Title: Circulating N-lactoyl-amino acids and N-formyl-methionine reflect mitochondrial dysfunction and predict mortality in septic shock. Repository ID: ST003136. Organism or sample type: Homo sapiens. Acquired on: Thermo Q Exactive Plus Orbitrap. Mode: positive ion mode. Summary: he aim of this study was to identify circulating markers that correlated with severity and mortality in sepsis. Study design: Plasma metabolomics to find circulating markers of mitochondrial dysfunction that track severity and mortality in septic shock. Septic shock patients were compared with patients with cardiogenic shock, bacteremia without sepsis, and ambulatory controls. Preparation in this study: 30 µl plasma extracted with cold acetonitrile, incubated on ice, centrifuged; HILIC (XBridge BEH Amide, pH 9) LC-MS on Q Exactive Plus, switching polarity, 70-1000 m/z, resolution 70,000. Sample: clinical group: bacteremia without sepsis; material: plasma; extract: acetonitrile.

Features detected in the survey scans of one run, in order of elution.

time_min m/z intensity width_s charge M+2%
4.26 408.180 1.2e5 17 - -
4.28 428.249 1.4e6 5 1 -
4.28 115.087 1.0e6 8 - -
4.28 279.144 7.9e5 5 - -
4.28 273.048 7.5e5 5 - -
4.28 251.149 6.9e5 5 - -
4.28 176.029 6.0e5 3 - -
4.28 146.118 5.2e5 6 - -
4.28 177.112 3.6e5 10 - -
4.28 341.118 3.5e5 3 - -
4.28 78.544 3.5e5 5 - -
4.28 344.194 3.1e5 12 - -
4.28 340.177 2.7e5 3 - -
4.28 217.068 2.4e5 10 - -
4.28 328.196 2.3e5 3 - -
4.28 479.202 1.9e5 10 - -
4.28 90.055 1.9e5 8 - -
4.28 80.948 1.9e5 25 - -
4.28 175.096 1.5e5 7 - -
4.28 691.317 1.5e5 25 - -
4.30 283.032 5.9e5 7 - -
4.30 577.185 4.1e5 5 - -
4.30 230.139 2.8e5 6 - -
4.30 187.058 2.4e5 6 - -
4.30 371.032 2.1e5 5 - -
4.30 560.306 1.1e5 5 - -
4.30 565.261 9.2e4 7 - -
4.32 384.222 1.3e6 6 1 -
4.32 576.106 8.5e5 6 1 -
4.32 289.041 6.1e5 7 - -
4.32 598.088 3.8e5 6 - -
4.32 195.123 1.9e5 7 - -
4.32 533.110 1.9e5 6 - -
4.32 339.191 1.8e5 5 - -
4.32 604.108 1.7e5 5 - -
4.32 179.045 6.9e4 5 - -
4.34 245.077 8.4e5 6 - -
4.34 549.212 6.2e5 5 - -
4.34 297.092 6.0e5 5 - -
4.34 284.170 5.7e5 5 - -
4.34 131.070 5.2e5 6 - -
4.34 263.139 5.1e5 7 - -
4.34 87.044 5.1e5 8 - -
4.34 147.065 4.8e5 6 - -
4.34 121.086 4.3e5 5 - -
4.34 271.152 4.3e5 5 - -
4.34 519.088 3.4e5 5 - -
4.34 396.043 2.4e5 6 - -
4.34 473.064 2.4e5 6 - -
4.34 209.056 2.2e5 6 - -
4.34 151.097 2.0e5 7 - -
4.34 155.045 1.2e5 5 - -
4.34 174.112 1.2e5 7 - -
4.34 374.035 1.1e5 6 - -
4.34 168.077 9.1e4 8 - -
4.34 561.073 7.3e4 9 - -
4.34 90.091 6.6e4 19 - -
4.36 258.074 2.4e5 8 - -
4.36 203.116 2.3e5 9 - -
4.36 546.254 2.3e5 6 1 -
4.36 215.064 2.0e5 8 - -
4.36 551.209 1.5e5 6 - -
4.36 96.081 7.0e4 6 - -
4.36 699.320 6.9e4 11 - -
4.36 82.945 5.9e4 13 - -
4.36 596.376 5.0e4 6 - -
4.38 632.400 5.2e5 6 1 -
4.38 253.066 4.0e5 4 - -
4.38 637.355 3.7e5 6 1 -
4.38 615.373 3.7e5 5 1 -
4.38 403.320 2.5e5 5 - -
4.38 130.086 2.5e5 6 - -
4.38 224.101 2.4e5 8 - -
4.38 385.310 2.1e5 7 - -
4.38 344.158 1.9e5 5 - -
4.38 610.360 1.7e5 11 1 -
4.38 413.018 1.6e5 6 - -
4.38 159.113 9.5e4 10 - -
4.38 288.181 9.1e4 13 - -
4.38 642.321 6.5e4 15 - -
4.40 87.044 1.1e6 7 - -
4.40 304.162 9.7e5 5 - -
4.40 284.064 6.2e5 6 - -
4.40 277.089 4.4e5 6 - -
4.40 165.014 3.6e5 8 - -
4.40 103.075 3.3e5 6 - -
4.40 240.144 3.2e5 5 - -
4.40 199.001 3.1e5 53 - -
4.40 481.218 2.6e5 8 1 -
4.40 771.380 2.5e5 7 1 -
4.40 746.468 2.2e5 5 - -
4.40 240.084 2.2e5 6 - -
4.40 220.129 2.2e5 11 - -
4.40 107.070 1.9e5 5 - -
4.40 543.280 1.8e5 7 - -
4.40 769.364 1.5e5 13 - -
4.40 322.176 1.4e5 7 - -
4.40 188.128 1.3e5 11 - -
4.40 279.134 1.3e5 6 - -
4.40 243.134 1.3e5 10 - -
4.40 121.050 9.7e4 7 - -
4.40 158.129 9.2e4 8 - -
4.40 292.174 9.2e4 7 - -
4.40 135.044 8.4e4 5 - -
4.40 134.118 8.4e4 17 - -
4.40 400.269 7.6e4 6 - -
4.40 305.149 6.2e4 5 - -
4.42 160.097 9.1e5 6 - -
4.42 321.181 8.9e5 7 1 -
4.42 221.092 6.0e5 8 - -
4.42 319.165 5.6e5 7 1 -
4.42 348.238 2.9e5 7 - -
4.42 274.165 2.7e5 6 - -
4.42 159.149 2.5e5 8 - -
4.42 243.074 1.6e5 6 - -
4.42 228.995 1.6e5 8 - -
4.42 485.276 1.4e5 11 - -
4.42 343.163 9.9e4 7 - -
4.42 200.092 8.3e4 12 - -
4.42 237.087 8.1e4 7 - -
4.42 341.147 6.7e4 5 - -
4.42 159.092 5.6e4 10 - -
4.42 89.035 5.4e4 11 - -
4.42 89.071 5.1e4 17 - -
4.42 196.097 5.0e4 5 - -
4.44 199.064 1.0e6 6 - -
4.44 176.066 8.0e5 7 - -
4.44 80.049 4.9e5 40 - -
4.44 133.099 3.2e5 7 - -
4.44 452.275 2.4e5 5 - -
4.44 197.079 1.1e5 10 - -
4.44 661.344 1.1e5 12 - -
4.44 477.186 5.2e4 6 - -
4.44 82.065 5.1e4 10 - -
4.46 221.045 1.2e6 6 1 -
4.46 337.176 9.7e5 12 1 -
4.46 455.286 5.0e5 6 - -
4.46 158.081 3.5e5 5 - -
4.46 677.339 2.5e5 12 1 -
4.46 215.103 2.3e5 6 - -
4.46 297.106 1.8e5 5 - -
4.46 156.065 1.5e5 5 - -
4.46 673.308 1.5e5 5 - -
4.46 627.338 1.3e5 17 - -
4.46 237.019 1.2e5 6 - -
4.46 608.344 1.1e5 14 - -
4.46 382.245 1.1e5 6 - -
4.46 220.108 9.7e4 15 - -
4.46 676.326 8.3e4 20 - -
4.46 98.060 7.9e4 11 - -
4.46 180.063 7.7e4 5 - -
4.46 231.134 6.9e4 5 - -
4.46 196.058 6.8e4 7 - -
4.46 234.024 6.7e4 6 - -
4.46 681.309 6.1e4 10 - -
4.46 639.301 5.6e4 6 - -
4.46 171.113 5.2e4 6 - -
4.46 189.179 5.0e4 13 - -
4.48 148.097 1.3e6 6 - -
4.48 164.071 1.2e6 8 - -
4.48 172.097 9.7e5 6 - -
4.48 346.174 7.2e5 8 1 -
4.48 88.076 5.5e5 21 - -
4.48 186.112 3.0e5 6 - -
4.48 86.060 3.0e5 5 - -
4.48 138.055 2.8e5 10 - -
4.48 136.076 2.6e5 11 - -
4.48 157.072 2.2e5 5 - -
4.48 324.192 2.2e5 6 - -
4.48 353.192 1.9e5 8 - -
4.48 179.054 1.8e5 5 - -
4.48 324.080 1.4e5 5 - -
4.48 194.079 1.4e5 7 - -
4.48 126.055 1.4e5 11 - -
4.48 117.102 1.0e5 10 - -
4.48 492.143 9.6e4 7 - -
4.48 73.076 8.1e4 13 - -
4.48 392.095 7.7e4 5 - -
4.48 203.081 7.5e4 8 - -
4.48 368.155 7.2e4 5 - -
4.48 500.249 7.1e4 8 - -
4.48 374.202 6.3e4 7 - -
4.48 96.044 5.8e4 16 - -
4.50 204.087 9.6e5 10 1 -
4.50 206.040 4.9e5 6 - -
4.50 129.102 4.0e5 7 - -
4.50 186.076 3.6e5 10 - -
4.50 199.058 3.4e5 4 - -
4.50 362.148 1.0e5 8 - -
4.50 225.123 8.1e4 7 - -
4.50 262.051 7.1e4 8 - -
4.50 98.071 7.1e4 17 - -
4.50 110.071 5.0e4 12 - -
4.52 230.139 1.5e6 7 1 -
4.52 162.076 9.3e5 6 - -
4.52 128.071 4.2e5 6 - -
4.52 119.070 4.1e5 6 - -
4.52 296.170 4.0e5 5 - -
4.52 147.065 3.2e5 6 - -
4.52 210.134 2.2e5 5 - -
4.52 277.176 2.1e5 4 - -
4.52 192.102 1.4e5 7 - -
4.52 465.169 1.2e5 5 - -
4.52 74.071 1.2e5 6 - -
4.52 279.031 1.1e5 6 - -
4.52 235.071 9.4e4 12 - -
4.52 321.078 8.0e4 5 - -
4.52 116.082 4.9e4 17 - -
4.54 260.053 1.3e6 8 - -
4.54 114.055 1.1e6 5 - -
4.54 122.081 9.1e5 10 - -
4.54 132.066 7.2e5 5 - -
4.54 222.097 5.4e5 10 - -
4.54 74.096 5.3e5 20 - -
4.54 162.014 4.9e5 5 - -
4.54 154.047 4.2e5 5 - -
4.54 306.002 4.0e5 7 - -
4.54 188.176 3.9e5 20 - -
4.54 203.032 3.9e5 5 - -
4.54 87.063 3.5e5 5 - -
4.54 144.066 3.2e5 10 - -
4.54 359.124 2.8e5 8 - -
4.54 215.064 2.6e5 5 - -
4.54 128.954 2.5e5 10 - -
4.54 430.161 2.0e5 10 - -
4.54 234.087 1.9e5 6 - -
4.54 159.065 1.9e5 5 - -
4.54 284.020 1.7e5 6 - -
4.54 162.113 1.6e5 7 - -
4.54 170.118 1.5e5 6 - -
4.54 137.071 1.5e5 11 - -
4.54 180.100 1.1e5 7 - -
4.54 384.267 1.1e5 6 - -
4.54 195.069 1.0e5 5 - -
4.54 209.040 9.6e4 5 - -
4.54 247.079 8.2e4 6 - -
4.54 76.039 8.0e4 8 - -
4.54 99.067 8.0e4 11 - -
4.54 116.107 7.8e4 17 - -
4.54 156.077 7.4e4 14 - -
4.54 90.055 7.2e4 7 - -
4.54 72.044 6.4e4 10 - -
4.54 181.047 6.0e4 5 - -
4.56 246.095 1.3e6 5 - -
4.56 200.128 8.1e5 6 1 -
4.56 194.022 7.7e5 5 - -
4.56 102.055 7.0e5 6 - -
4.56 302.196 5.8e5 11 1 -
4.56 178.090 5.6e5 6 - -
4.56 85.028 5.5e5 6 - -
4.56 157.061 5.3e5 5 - -
4.56 161.063 4.4e5 5 - -
4.56 148.043 3.4e5 5 - -
4.56 151.058 3.0e5 5 - -
4.56 240.121 2.8e5 5 - -
4.56 175.071 2.5e5 6 - -
4.56 87.026 2.5e5 5 - -
4.56 243.139 2.2e5 5 - -
4.56 124.087 1.9e5 40 - -
4.56 219.136 1.6e5 5 - -
4.56 408.098 1.6e5 5 - -
4.56 102.037 1.6e5 5 - -
4.56 151.055 1.5e5 5 - -
4.56 189.123 1.4e5 5 - -
4.56 203.053 9.8e4 5 - -
4.56 501.199 8.6e4 6 - -
4.56 134.031 8.6e4 5 - -
4.56 101.071 8.5e4 10 - -
4.56 457.161 8.0e4 5 - -
4.56 477.213 7.0e4 13 - -
4.56 103.050 6.9e4 10 - -
4.56 330.176 5.4e4 7 - -
4.56 124.039 5.4e4 11 - -
4.58 262.038 1.1e6 10 - -
4.58 261.217 3.2e5 5 - -
4.58 561.073 2.7e5 8 - -
4.58 195.113 1.9e5 7 - -
4.58 97.040 6.4e4 16 - -
4.58 264.034 5.9e4 6 - -
4.58 216.033 5.7e4 6 - -
4.60 418.025 1.0e6 11 1 -
4.60 519.088 8.9e5 5 - -
4.60 390.009 7.0e5 5 - -
4.60 898.149 6.6e5 5 - -
4.60 440.006 3.4e5 11 - -
4.60 433.999 2.8e5 5 - -
4.60 769.365 2.3e5 10 - -
4.62 396.043 1.1e6 6 1 -
4.62 743.176 7.8e5 6 2 -
4.62 491.114 5.2e5 5 - -
4.62 224.115 5.1e5 8 - -
4.62 338.236 4.9e5 5 - -
4.62 126.012 4.3e5 6 - -
4.62 125.004 3.9e5 6 - -
4.62 258.024 3.4e5 6 - -
4.62 324.058 3.1e5 6 - -
4.62 167.027 2.8e5 6 - -
4.62 156.022 2.6e5 7 - -
4.62 227.005 2.5e5 7 - -
4.62 183.033 1.7e5 7 - -
4.62 184.528 1.6e5 8 - -
4.62 86.095 1.2e5 5 - -
4.62 85.089 1.2e5 7 - -
4.62 368.048 1.0e5 5 - -
4.62 463.806 1.0e5 5 - -
4.64 598.211 1.3e6 5 1 -
4.64 961.257 6.5e5 5 1 -
4.64 732.185 5.9e5 5 2 -
4.64 335.218 4.9e5 5 - -
4.64 249.181 2.8e5 4 - -
4.64 117.390 2.5e5 11 - -
4.64 118.788 2.3e5 7 - -
4.64 983.739 2.0e5 5 - -
4.64 243.066 1.9e5 5 - -
4.64 920.131 1.4e5 8 - -
4.64 104.093 1.3e5 15 - -
4.66 273.121 1.5e6 6 - -
4.66 287.196 1.2e6 5 - -
4.66 166.083 8.9e5 7 - -
4.66 236.162 6.7e5 5 - -
4.66 260.149 5.8e5 6 - -
4.66 328.139 4.9e5 7 - -
4.66 84.081 4.8e5 7 - -
4.66 258.144 2.6e5 5 - -
4.66 562.322 2.4e5 6 - -
4.66 222.183 2.1e5 6 - -
4.66 262.178 2.0e5 5 - -
4.66 941.196 1.2e5 5 - -
4.66 241.039 1.0e5 6 - -
4.66 92.037 9.4e4 47 - -
4.68 317.207 5.2e5 6 - -
4.68 503.615 4.6e5 10 1 -
4.68 613.359 3.4e5 6 1 -
4.68 334.159 2.4e5 7 - -
4.68 158.040 1.6e5 6 - -
4.68 767.348 1.5e5 17 1 -
4.68 256.300 1.2e5 59 - -
4.70 605.624 3.4e5 5 - -
4.70 129.102 1.7e5 6 - -
4.70 118.790 1.6e5 8 - -
4.72 202.155 1.4e6 7 1 -
4.72 104.103 1.1e6 14 - -
4.72 708.135 5.3e5 5 1 -
4.72 104.071 3.3e5 7 - -
4.72 611.343 3.1e5 7 - -
4.72 118.073 3.0e5 14 - -
4.74 98.096 9.9e5 5 - -
4.74 177.134 7.5e5 6 - -
4.74 643.379 6.8e5 5 - -
4.74 118.097 3.2e5 9 - -
4.74 350.120 1.9e5 11 - -
4.74 609.328 1.6e5 11 - -
4.74 686.153 1.5e5 7 - -
4.74 103.530 9.9e4 8 - -
4.74 356.141 9.4e4 6 - -
4.74 485.134 5.5e4 8 - -
4.74 186.076 5.2e4 14 - -
4.76 293.057 1.4e6 8 1 4
4.76 271.075 9.0e5 9 1 -
4.76 375.139 6.0e5 7 1 -
4.76 648.335 5.0e5 5 1 -
4.76 244.079 4.6e5 9 - -
4.76 228.010 3.5e5 7 - -
4.76 427.023 3.4e5 7 - -
4.76 251.196 3.3e5 6 - -
4.76 148.114 3.1e5 8 - -
4.76 433.031 2.4e5 7 - -
4.76 309.030 2.2e5 7 - -
4.76 258.109 1.8e5 6 - -
4.76 386.116 1.6e5 19 - -
4.76 626.353 1.5e5 7 - -
4.76 206.029 1.0e5 5 - -
4.76 274.165 8.5e4 7 - -
4.76 170.081 7.9e4 11 - -
4.76 673.306 5.1e4 8 - -
4.78 134.118 1.2e6 7 1 -
4.78 539.187 6.4e5 5 1 -
4.78 204.063 4.6e5 5 - -
4.78 307.026 4.1e5 5 - -
4.78 396.069 3.5e5 6 - -
4.78 183.078 3.0e5 6 - -
4.78 226.045 2.9e5 6 - -
4.78 799.109 2.6e5 5 - -
4.78 344.158 2.1e5 7 - -
4.78 438.234 1.8e5 6 - -
4.78 408.098 1.8e5 6 - -
4.78 104.688 1.6e5 6 - -
4.78 132.044 1.6e5 12 - -
4.78 107.049 1.6e5 7 - -
4.78 665.314 1.5e5 7 - -
4.78 103.054 1.4e5 7 - -
4.78 641.318 1.1e5 13 - -
4.78 116.107 1.1e5 8 - -
4.78 326.087 1.1e5 8 - -
4.78 667.331 8.4e4 11 - -
4.78 339.192 7.9e4 11 - -
4.78 607.311 5.9e4 6 - -
4.80 91.054 1.4e6 7 1 -
4.80 104.104 1.2e6 4 - -
4.80 391.101 9.4e5 5 1 -
